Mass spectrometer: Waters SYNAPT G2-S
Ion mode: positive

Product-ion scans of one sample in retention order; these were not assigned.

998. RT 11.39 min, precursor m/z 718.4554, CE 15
638.258:100 711.447:95 706.633:94 597.632:90 712.809:76 627.389:74 174.985:73 670.413:73 556.591:72 718.452:72 158.094:71 581.837:70 553.003:67 647.432:66 543.009:55 709.944:53 707.590:52 122.054:52

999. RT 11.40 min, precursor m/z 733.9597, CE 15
721.053:100 727.210:97 526.569:92 665.572:85 610.726:77 723.459:76 709.436:75 654.667:74 229.146:71 539.843:71 644.382:70 706.103:68 476.298:67 603.582:67 638.044:67 331.212:64 721.453:64 690.571:63

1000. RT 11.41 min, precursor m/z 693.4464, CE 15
680.242:100 693.445:94 686.441:88 680.222:86 89.060:82 678.006:80 511.320:73 679.827:71 567.104:62 602.707:61 359.214:56 662.402:55 637.657:54 548.993:52 535.316:50 647.331:49 658.407:49 688.938:48

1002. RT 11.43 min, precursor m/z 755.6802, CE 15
740.367:100 743.881:81 716.969:68 750.323:62 750.959:61 745.855:56 741.456:55 734.117:51 755.678:47 231.002:47 606.693:47 740.872:44 533.328:44 292.170:43 751.814:43 386.911:42 754.139:41 738.471:38

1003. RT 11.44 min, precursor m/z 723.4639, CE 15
723.457:100 641.559:41 713.447:37 709.428:33 554.351:29 644.820:27 649.740:27 625.754:26 632.622:25 714.113:25 706.414:24 615.376:23 510.595:23 699.416:23 631.790:22 450.953:21 311.200:21 557.682:21

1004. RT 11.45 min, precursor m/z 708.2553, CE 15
546.837:100 560.946:77 699.608:70 675.677:66 696.830:63 626.880:55 539.336:52 466.084:51 545.847:51 646.414:50 498.519:49 694.696:49 445.272:47 640.509:47 687.262:47 608.372:45 659.145:44 701.892:43

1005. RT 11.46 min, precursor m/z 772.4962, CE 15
772.499:100 758.482:96 758.278:81 377.808:78 761.284:76 751.229:71 542.122:70 542.678:69 769.948:66 745.788:64 606.871:64 411.247:63 403.914:59 687.444:58 630.404:57 666.870:56 544.394:54 532.678:52

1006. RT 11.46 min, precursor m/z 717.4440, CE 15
581.746:100 717.443:97 641.800:94 582.608:94 715.875:91 689.749:85 701.477:78 702.612:77 703.807:73 705.445:69 383.221:66 715.844:63 600.767:57 711.077:57 689.029:55 691.618:55 679.099:54 666.916:50

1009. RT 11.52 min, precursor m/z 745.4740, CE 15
745.469:100 734.873:61 720.019:43 660.405:25 736.607:24 681.416:23 651.211:22 736.126:20 713.944:19 720.942:18 529.659:17 417.267:16 684.135:16 554.831:15 483.551:15 732.452:15 611.387:14 681.071:14

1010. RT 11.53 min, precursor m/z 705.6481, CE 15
676.833:100 705.645:80 696.597:61 440.786:61 697.229:50 530.342:46 431.275:44 673.501:42 675.425:41 614.646:41 694.438:39 518.716:38 510.827:36 617.647:35 305.702:34 557.277:34 651.390:34 677.431:31

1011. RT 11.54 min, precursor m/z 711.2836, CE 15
697.046:100 671.444:63 700.441:63 428.747:56 672.090:51 689.921:50 699.780:44 672.645:39 551.139:39 174.937:38 564.333:38 509.302:36 698.058:34 662.213:33 614.417:32 630.909:32 668.937:32 701.452:29

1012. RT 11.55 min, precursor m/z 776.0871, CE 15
688.629:100 661.418:76 764.288:71 563.485:65 659.042:63 763.882:61 225.280:60 743.867:59 547.836:58 762.087:57 776.095:57 366.229:55 600.115:55 767.824:53 329.864:51 743.661:49 745.955:40 747.466:35

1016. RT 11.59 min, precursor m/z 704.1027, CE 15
684.504:100 682.583:87 665.066:70 545.922:70 651.854:68 339.813:66 677.027:55 643.889:54 455.943:53 577.347:52 666.653:50 576.737:46 704.100:42 523.326:42 620.715:41 633.394:40 661.389:40 665.743:38

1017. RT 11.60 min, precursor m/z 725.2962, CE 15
715.735:100 711.640:69 718.435:69 709.456:67 696.843:62 708.701:61 710.237:60 685.436:54 708.241:53 537.073:52 715.056:51 687.921:49 574.555:49 525.663:48 704.933:48 524.317:47 622.056:43 688.490:43

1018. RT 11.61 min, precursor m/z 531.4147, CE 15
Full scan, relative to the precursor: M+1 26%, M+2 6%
531.415:100 229.196:19 171.115:17 224.123:15 192.907:12 398.884:11 146.911:10 133.102:9 446.700:8 420.407:8 64.976:8 136.942:7 174.941:7

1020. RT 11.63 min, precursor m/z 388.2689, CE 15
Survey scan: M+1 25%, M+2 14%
388.265:100 88.022:86 65.994:17 60.896:15 335.158:13 373.136:13 306.846:12 325.234:12 119.994:12 288.926:11 311.142:11 192.017:11 220.101:10 255.113:10 361.945:10 250.730:9 153.991:9 287.720:9

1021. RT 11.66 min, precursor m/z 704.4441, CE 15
536.590:100 663.572:99 704.454:65 476.494:55 405.804:49 525.326:48 414.481:47 514.661:47 680.430:45 688.835:44 555.545:40 444.293:38 606.409:38 679.815:37 697.097:37 677.654:36 543.342:35 504.325:35

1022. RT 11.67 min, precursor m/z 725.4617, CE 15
709.084:100 714.642:86 509.297:82 626.395:81 359.972:77 725.458:70 716.092:68 651.871:65 690.182:57 725.472:54 691.641:50 631.156:49 690.451:49 673.842:45 400.262:43 686.436:43 414.241:42 629.130:42

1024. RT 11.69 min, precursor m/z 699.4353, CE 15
673.653:100 688.242:85 568.872:63 547.988:55 694.368:42 584.847:41 621.200:40 687.431:40 689.024:40 573.854:39 682.697:38 543.339:37 685.510:37 488.329:37 548.334:37 330.201:36 498.305:36 656.057:36

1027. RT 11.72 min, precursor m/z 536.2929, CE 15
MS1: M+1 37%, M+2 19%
536.294:100 497.272:35 368.028:11 232.095:10 129.099:8 307.115:8 498.290:7 280.232:7 374.447:6 447.945:6 271.774:5 303.738:5 448.506:5 454.347:5 281.994:5 281.045:5 529.297:5 182.838:4

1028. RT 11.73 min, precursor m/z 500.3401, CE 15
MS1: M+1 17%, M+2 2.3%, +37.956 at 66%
279.123:100 177.163:81 191.184:68 307.158:63 392.301:63 135.116:62 266.876:62 262.091:60 238.089:60 216.144:59 241.085:57 239.096:54 131.045:52 238.082:52 500.340:48 119.993:44 134.103:43 227.087:43

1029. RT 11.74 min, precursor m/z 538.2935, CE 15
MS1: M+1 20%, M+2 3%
497.277:100 498.279:40 499.285:15 441.221:12 499.088:10 350.270:9 364.916:8 453.352:7 536.294:6 285.183:6 441.209:6 285.160:5 520.434:5 442.214:5 499.274:5 329.405:4 348.373:4 327.229:4

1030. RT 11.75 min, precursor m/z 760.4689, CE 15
730.949:100 669.146:99 724.185:82 744.149:76 440.763:70 650.636:70 706.466:67 500.316:66 120.018:63 760.477:63 330.964:62 636.374:61 708.334:61 527.306:58 534.671:58 626.731:58 756.807:58 523.668:57

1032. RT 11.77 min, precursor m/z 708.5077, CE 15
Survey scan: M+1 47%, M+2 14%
495.264:100 551.325:67 663.450:62 607.388:51 439.201:44 496.267:37 664.452:33 608.391:26 383.139:21 552.329:21 327.077:17 440.205:15 665.460:7 708.510:6 384.142:5 328.084:4

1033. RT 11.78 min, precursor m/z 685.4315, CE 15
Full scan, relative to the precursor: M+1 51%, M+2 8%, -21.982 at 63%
685.432:100 615.570:2 582.229:1 639.891:1 660.078:1 419.681:1 499.475:1 300.211:1 311.842:1 625.395:1 600.054:1 421.505:1 295.194:1 372.230:1 535.028:1

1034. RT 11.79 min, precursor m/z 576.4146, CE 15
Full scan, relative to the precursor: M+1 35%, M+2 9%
363.169:100 251.046:53 475.297:45 307.106:39 419.225:27 364.179:21 520.351:18 419.240:12 307.115:10 521.361:9 364.162:8 561.415:7 251.055:7 476.305:6 306.085:6 229.120:6 420.227:6 518.845:5

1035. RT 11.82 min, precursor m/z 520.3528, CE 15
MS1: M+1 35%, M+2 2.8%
461.275:100 117.041:98 371.100:83 88.021:77 295.050:58 463.194:55 368.051:48 365.796:40 68.085:38 142.991:38 234.939:38 353.347:35

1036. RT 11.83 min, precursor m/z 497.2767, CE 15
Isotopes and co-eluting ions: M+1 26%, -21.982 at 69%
328.084:100 384.146:58 440.203:55 327.078:43 329.078:35 329.085:25 251.043:23 387.114:17 457.342:17 385.138:16 439.350:16 441.203:16 327.086:14 399.954:11 327.071:9 92.055:9 308.174:8 147.115:8

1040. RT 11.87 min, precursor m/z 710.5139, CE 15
496.268:100 664.454:97 552.327:56 608.393:55 440.204:50 495.266:31 439.204:27 665.454:25 384.144:16 495.254:13 607.388:13 553.333:13 551.332:12 497.264:11 551.321:11 383.143:10 609.399:9 441.207:9

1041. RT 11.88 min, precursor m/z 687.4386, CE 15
687.440:100 373.220:4 677.813:3 618.779:3 601.365:3 391.734:2 627.905:2 613.388:2 607.382:2 558.339:2 357.294:2 644.402:2 445.286:2 514.170:2 59.049:1 467.720:1 536.799:1 473.302:1

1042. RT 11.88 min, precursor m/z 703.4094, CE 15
703.411:100 495.262:19 663.443:14 439.207:14 439.195:12 413.746:11 505.309:11 551.324:10 102.070:9 594.952:9 658.610:8 607.393:8 691.850:6 275.161:6 381.728:6 496.266:6 688.032:6 503.567:6

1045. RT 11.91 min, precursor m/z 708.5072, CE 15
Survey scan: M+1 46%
495.263:100 663.449:62 551.326:61 607.387:54 439.200:43 664.455:40 496.267:34 608.391:21 383.140:19 552.328:19 327.077:11 665.458:10 440.201:10 708.506:9 497.271:6 609.393:6 608.378:5 384.141:4

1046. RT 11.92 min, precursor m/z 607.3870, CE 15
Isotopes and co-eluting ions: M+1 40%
495.263:100 383.138:63 551.325:60 327.077:55 439.202:54 496.272:29 384.139:18 496.260:17 440.209:16 328.083:12 440.199:12 607.384:11 552.335:8 552.315:7 497.272:7 550.845:5 409.051:5 453.935:5

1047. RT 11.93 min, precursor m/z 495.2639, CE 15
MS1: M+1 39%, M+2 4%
327.079:100 383.140:84 439.201:53 495.264:51 328.079:27 384.140:14 251.045:11 152.061:8 328.086:7 328.796:7 440.214:7 384.255:6 294.723:5 235.144:5 289.233:5 230.104:5 452.841:5 440.199:4

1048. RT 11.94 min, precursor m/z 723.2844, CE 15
685.430:100

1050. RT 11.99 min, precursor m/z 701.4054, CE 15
701.406:100 690.832:22 687.916:22 581.705:20 513.321:20 639.864:17 602.356:17 653.671:17 189.821:16 636.156:15 653.803:13 466.979:13 225.071:13 556.199:13 499.590:12 563.859:12 355.244:11 366.876:11

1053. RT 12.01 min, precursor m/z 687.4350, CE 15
337.705:100 687.430:54 678.182:53 602.049:47 687.444:47 675.090:46 474.273:42 677.443:40 615.743:39 681.048:39 524.846:37 528.595:37 403.230:36 685.435:36 527.859:35 193.132:31 606.055:27 670.419:27

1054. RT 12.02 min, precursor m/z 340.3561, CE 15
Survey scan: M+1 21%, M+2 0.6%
228.231:100 281.071:75 323.198:74 301.078:54 124.147:46 170.085:41 122.923:39 295.136:39 232.028:36 144.136:26 302.166:25 67.049:23

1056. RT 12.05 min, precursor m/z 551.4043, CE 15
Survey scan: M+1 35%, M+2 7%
551.405:100 491.387:36 492.388:24 444.299:10 492.378:7 491.373:7 191.809:6 531.834:5 94.904:5 363.719:5 521.928:5 217.946:4 321.823:4 499.232:4 246.263:4 116.960:4 141.094:3 377.764:3

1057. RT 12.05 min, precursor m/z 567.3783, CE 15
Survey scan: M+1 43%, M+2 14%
303.974:100 567.372:96 558.264:77 359.096:66 517.723:56 356.775:52 89.960:50 381.043:49 455.782:43 422.780:41 558.934:40 147.086:36 413.448:36 311.082:35 431.493:34 523.370:34 175.147:32 312.733:31

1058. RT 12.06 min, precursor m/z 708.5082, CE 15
495.262:100 439.202:63 607.387:56 664.453:51 663.440:29 551.329:24 551.319:24 552.331:23 496.263:23 663.459:20 564.604:18 569.025:17 551.338:17 639.003:15 383.144:14 544.582:14 699.422:12 440.207:12

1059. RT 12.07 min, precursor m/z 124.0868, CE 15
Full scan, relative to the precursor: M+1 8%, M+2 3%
124.088:100 107.061:99

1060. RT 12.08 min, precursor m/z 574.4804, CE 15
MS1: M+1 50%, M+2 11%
237.164:100 361.200:88 123.116:80 236.191:78 373.226:73 347.914:63 203.108:61 531.229:59 475.346:54 311.290:49 515.315:46 397.166:44 484.008:44 147.078:37 123.081:34 301.817:34

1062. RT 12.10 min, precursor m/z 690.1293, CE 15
675.436:100 675.987:76 439.511:76 678.713:75 393.234:58 322.210:55 680.021:52 58.040:50 342.053:48 533.814:48 502.560:48 278.244:43 615.864:41 644.013:41 685.265:41 70.892:38 207.215:38 533.327:38

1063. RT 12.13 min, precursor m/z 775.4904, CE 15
561.137:100 598.225:100 732.437:82 682.303:60 466.969:59 770.215:57 473.034:54 604.630:54 728.854:53 337.707:52 665.752:50 289.179:50 654.736:48 677.401:44 691.424:42 263.163:40 757.732:38 699.422:37

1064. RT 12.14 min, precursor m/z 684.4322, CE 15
663.938:100 635.736:72 675.103:68 460.783:66 527.327:62 547.342:60 573.347:56 467.660:53 603.444:53 541.337:52 629.017:49 242.096:47 184.068:45 548.343:44 278.217:42 520.317:40 431.088:39 246.059:36

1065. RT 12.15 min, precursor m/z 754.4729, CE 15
729.056:100 712.213:74 582.681:50 475.780:46 683.425:43 340.206:42 539.332:40 538.000:39 725.106:36 686.405:34 679.777:33 573.835:33 556.331:31 739.748:31 737.217:30 186.125:30 742.716:28 690.835:27

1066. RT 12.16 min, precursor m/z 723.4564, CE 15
685.429:100 696.859:42 509.734:37 668.684:35 657.439:34 509.301:31 700.758:31 548.096:31 566.143:30 215.966:28 606.888:27 679.438:27 576.026:26 605.382:25 636.404:25 503.305:24 69.069:23 524.327:22

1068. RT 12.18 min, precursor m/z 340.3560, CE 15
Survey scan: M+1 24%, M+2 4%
340.356:100 116.107:3 102.092:1 208.023:1 184.054:1 88.029:1 120.987:1 311.955:1 306.986:1 231.991:1 299.143:1 314.978:1 177.906:1 243.942:1 254.886:1 308.306:1 217.836:1 227.118:1

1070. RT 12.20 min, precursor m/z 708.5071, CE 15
495.262:100 496.267:43 665.408:43 674.906:42 607.382:41 551.332:38 473.285:37 532.343:36 541.837:36 682.749:35 684.103:35 593.023:33 688.449:33 126.841:31 695.941:28 334.181:27 426.042:27 698.948:27

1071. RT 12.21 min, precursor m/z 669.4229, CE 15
124.920:100 538.661:86 669.431:86 669.416:79 661.800:75 656.836:71 387.234:70 660.597:70 593.026:69 512.820:67 227.120:62 533.337:61 113.054:53 349.230:53 419.887:53 529.659:53 657.645:53 219.122:50

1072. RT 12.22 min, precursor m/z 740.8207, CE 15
580.530:100 439.942:93 721.645:72 740.820:68 624.002:67 726.131:66 729.275:65 560.847:63 657.402:63 675.413:61 699.644:59 137.100:56 656.712:55 371.893:54 565.318:54 636.053:53 717.938:50 329.241:47

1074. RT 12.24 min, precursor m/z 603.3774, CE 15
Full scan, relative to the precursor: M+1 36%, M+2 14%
603.374:100 594.545:74 196.803:46 579.198:43 200.226:38 361.843:32 581.668:31 153.936:28 212.974:28 339.422:27 202.138:26 422.503:26 172.955:25 398.919:25 74.012:24 263.233:24 120.012:23 185.871:23

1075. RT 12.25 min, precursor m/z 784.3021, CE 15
514.868:100 94.130:81 759.419:80 89.059:70 403.823:60 684.097:58 226.816:53 706.313:53 749.967:51 777.368:51 624.732:48 781.136:48 555.328:47 352.870:46 568.867:46 304.276:45 412.234:45 770.124:45

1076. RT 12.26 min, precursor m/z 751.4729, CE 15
751.480:100 676.533:58 740.962:54 693.779:47 489.952:41 743.056:41 605.440:34 340.204:31 747.650:29 745.587:27 497.050:27 571.341:25 703.516:25 473.199:24 640.398:24 680.533:23 61.062:23 366.220:23

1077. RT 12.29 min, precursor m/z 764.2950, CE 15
605.499:100 708.201:99 678.455:90 757.471:81 475.036:80 752.805:72 450.021:71 545.936:63 504.798:62 754.266:61 707.462:58 611.455:56 574.862:52 698.977:52 184.074:51 515.307:49 582.681:49 717.440:47

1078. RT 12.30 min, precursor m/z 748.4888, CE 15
727.520:100 512.089:58 397.913:52 746.973:46 499.298:46 604.722:46 593.115:45 648.154:42 628.147:39 642.398:36 614.132:35 632.047:35 666.057:35 692.430:35 435.306:32 628.379:31 103.078:31 106.951:31

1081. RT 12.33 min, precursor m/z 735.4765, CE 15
735.473:100 124.902:34 488.316:32 463.295:31 654.197:31 561.356:28 195.889:28 636.148:24 718.260:24 618.383:22 340.397:22 670.184:22 657.647:22 357.250:21 696.670:21 677.490:21 620.053:21 499.452:20

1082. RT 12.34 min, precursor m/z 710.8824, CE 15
577.350:100 506.527:89 674.948:83 683.421:71 671.939:70 593.611:69 574.553:57 684.860:56 133.086:53 583.377:51 645.074:50 578.019:49 67.015:45 549.024:45 575.400:39 696.678:39 591.343:38 59.048:38

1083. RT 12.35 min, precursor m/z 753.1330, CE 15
732.791:100 701.771:57 671.653:48 715.132:48 528.838:45 741.070:44 743.296:44 740.835:44 753.134:44 578.863:43 491.279:42 429.273:37 442.991:37 587.687:37 693.954:36 635.401:35 646.502:32 666.200:32

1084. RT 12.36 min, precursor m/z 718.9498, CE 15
659.481:100 614.037:93 554.927:74 659.490:74 516.286:73 708.992:73 690.928:68 626.718:66 605.780:64 387.736:59 664.942:59 595.861:57 694.020:57 659.463:55 460.090:52 614.902:51 417.257:50 636.518:50

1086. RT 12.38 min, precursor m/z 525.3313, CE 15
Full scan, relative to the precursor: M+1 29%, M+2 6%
525.329:100 301.752:25 505.205:22 328.156:21 418.184:19 357.163:19 420.108:18 304.796:16 79.967:14 190.226:13 86.049:13 442.723:13 76.936:12 329.747:12 363.787:12 398.094:12 426.306:12 472.471:12

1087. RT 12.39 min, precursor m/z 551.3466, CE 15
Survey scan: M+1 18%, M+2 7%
551.346:100 51.914:45 313.862:20 427.309:20 451.267:19 441.663:17 443.175:17 411.856:16 431.343:16 333.066:16 507.140:15 518.555:15 298.351:14 515.444:14 300.160:12 307.377:12 547.795:12 488.575:11

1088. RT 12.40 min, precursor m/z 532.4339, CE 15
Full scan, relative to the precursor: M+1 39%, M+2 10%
226.142:100 362.068:96 468.733:89 497.866:87 221.770:69 516.200:62 92.982:57 297.273:56 527.267:51 477.095:44 429.340:42 146.107:40 154.949:40 108.951:38 342.252:38 184.805:36 282.790:36 190.911:33

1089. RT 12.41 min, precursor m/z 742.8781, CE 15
714.935:100 693.432:93 578.359:66 695.435:66 478.311:65 704.639:65 244.164:61 208.136:59 204.253:58 193.131:57 566.082:54 506.312:48 552.547:48 486.049:45 604.961:44 109.913:43 604.530:41 578.872:38

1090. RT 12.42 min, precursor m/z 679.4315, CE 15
632.887:100 191.126:69 561.360:63 670.664:59 343.048:55 481.807:52 495.274:48 534.089:40 290.178:38 331.230:38 402.239:34 297.951:27 513.245:27 399.109:26 455.955:26 640.469:26 470.003:24 361.223:23

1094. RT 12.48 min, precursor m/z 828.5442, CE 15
184.074:100 828.543:71 645.481:60 769.463:25 646.487:23 769.475:21 770.480:21 805.079:17 770.781:16 685.442:13 387.233:11 299.072:10 146.983:9 267.192:8 300.246:8 743.438:8 646.469:8 767.497:7

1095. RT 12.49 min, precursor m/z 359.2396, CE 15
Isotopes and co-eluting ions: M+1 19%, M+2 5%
359.239:100 345.000:26 158.962:25 149.025:15 300.963:10 284.219:8 298.080:8 193.939:6 212.070:6 276.924:6

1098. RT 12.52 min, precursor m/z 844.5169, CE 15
844.517:100 832.709:63 786.450:57 724.707:52 777.816:45 808.015:40 785.444:39 735.757:39 835.206:37 844.506:36 834.354:33 784.634:30 836.771:30 447.250:28 54.973:27 221.073:27 187.836:27 457.700:27

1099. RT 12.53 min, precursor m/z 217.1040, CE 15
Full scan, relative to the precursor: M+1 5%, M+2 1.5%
80.050:100 146.100:75 85.977:75 135.828:66 115.875:61 161.098:57 147.154:55 202.078:55 161.112:48 173.097:43 136.038:41 203.151:38 129.072:36 159.069:32

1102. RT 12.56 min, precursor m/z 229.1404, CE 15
55.988:100 229.143:85 129.102:57 190.107:33 200.141:32 108.067:32 229.138:24 145.076:23 101.982:21 144.080:21 74.922:18

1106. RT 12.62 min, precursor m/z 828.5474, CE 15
645.476:100 828.553:73 645.489:59 769.463:42 828.538:36 646.490:30 184.071:22 769.481:21 690.170:20 770.477:17 645.506:15 146.981:14 644.422:12 86.096:12 418.738:11 771.474:10 627.863:9 760.487:9

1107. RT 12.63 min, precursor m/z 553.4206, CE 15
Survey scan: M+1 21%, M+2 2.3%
553.413:100 538.406:40 499.480:39 534.830:38 105.069:31 367.145:26 340.168:24 149.099:23 184.068:23 90.977:20 279.808:18 427.396:18

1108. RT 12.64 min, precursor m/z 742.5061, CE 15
363.171:100 476.301:92 420.237:80 307.110:76 733.453:63 364.177:62 475.298:59 251.046:58 419.235:51 566.602:47 308.109:45 364.168:43 557.335:38 618.367:38 595.778:37 363.177:31 739.846:29 419.225:28
